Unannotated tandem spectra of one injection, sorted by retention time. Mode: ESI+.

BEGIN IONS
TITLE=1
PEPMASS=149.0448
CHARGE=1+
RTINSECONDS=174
73.047 41
75.027 35
90.012 11
91.058 100
93.037 57
110.012 10
115.971 11
121.029 40
149.044 56
END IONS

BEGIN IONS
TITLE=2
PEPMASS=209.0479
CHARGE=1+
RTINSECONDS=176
112.914 17
135.023 37
203.938 100
END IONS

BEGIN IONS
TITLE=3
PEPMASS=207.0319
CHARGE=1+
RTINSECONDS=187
63.542 16
96.536 16
123.023 22
157.365 19
203.938 100
END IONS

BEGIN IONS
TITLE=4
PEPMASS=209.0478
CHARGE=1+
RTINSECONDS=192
135.024 17
152.816 18
185.927 21
203.938 100
END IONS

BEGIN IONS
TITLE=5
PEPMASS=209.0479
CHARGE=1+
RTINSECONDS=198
185.928 23
203.937 100
209.047 36
END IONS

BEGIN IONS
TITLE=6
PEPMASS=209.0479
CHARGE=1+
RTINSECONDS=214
119.888 20
193.157 21
203.938 100
END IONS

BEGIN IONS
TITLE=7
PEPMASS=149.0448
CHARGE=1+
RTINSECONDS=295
65.039 16
71.012 11
73.047 33
75.027 23
91.058 100
93.037 51
93.968 13
121.028 44
149.044 70
END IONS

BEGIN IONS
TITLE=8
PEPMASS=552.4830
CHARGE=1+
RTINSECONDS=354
57.071 12
74.097 100
303.332 4
END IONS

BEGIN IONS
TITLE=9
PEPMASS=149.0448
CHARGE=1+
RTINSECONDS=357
65.039 30
73.047 46
75.027 28
91.057 100
93.037 41
121.028 97
121.038 26
149.045 61
END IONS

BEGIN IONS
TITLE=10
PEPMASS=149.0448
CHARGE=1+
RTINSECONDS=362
65.039 31
67.029 32
91.058 91
97.868 34
121.028 100
121.039 35
124.860 29
149.045 55
END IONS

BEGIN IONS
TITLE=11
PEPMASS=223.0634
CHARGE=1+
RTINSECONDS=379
73.047 27
207.031 32
212.186 23
219.175 100
223.062 43
END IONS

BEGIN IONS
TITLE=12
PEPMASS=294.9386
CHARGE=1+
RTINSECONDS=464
50.642 6
90.977 100
158.964 17
173.737 5
189.291 8
221.148 21
END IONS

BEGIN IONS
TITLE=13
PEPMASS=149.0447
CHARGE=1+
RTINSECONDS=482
73.047 65
75.027 35
85.076 30
91.058 100
93.037 54
121.028 62
122.071 51
140.966 34
141.054 29
149.044 47
END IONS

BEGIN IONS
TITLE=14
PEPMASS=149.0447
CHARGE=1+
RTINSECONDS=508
51.018 9
73.047 34
75.027 28
91.058 100
93.037 49
97.021 10
104.995 11
115.970 30
121.028 38
138.986 16
149.044 50
END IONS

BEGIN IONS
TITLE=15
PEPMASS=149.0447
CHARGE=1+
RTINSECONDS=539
66.084 10
73.047 50
75.027 26
91.058 100
93.037 57
98.037 11
109.888 11
115.970 33
121.028 51
138.987 15
143.927 12
149.045 66
END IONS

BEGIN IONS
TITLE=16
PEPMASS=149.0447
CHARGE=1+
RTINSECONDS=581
56.028 8
64.887 8
73.047 35
75.026 35
91.058 100
93.037 53
115.970 21
121.029 28
131.049 9
133.015 9
138.985 9
149.045 57
END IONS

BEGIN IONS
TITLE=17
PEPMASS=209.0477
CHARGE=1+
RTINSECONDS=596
110.064 11
209.047 100
END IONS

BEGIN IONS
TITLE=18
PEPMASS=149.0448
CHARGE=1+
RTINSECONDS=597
62.000 6
65.039 8
73.047 42
75.027 23
91.058 100
93.037 54
121.028 33
121.038 9
121.065 11
131.049 9
149.045 59
END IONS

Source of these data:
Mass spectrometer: Q Exactive HF
Run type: blank
Data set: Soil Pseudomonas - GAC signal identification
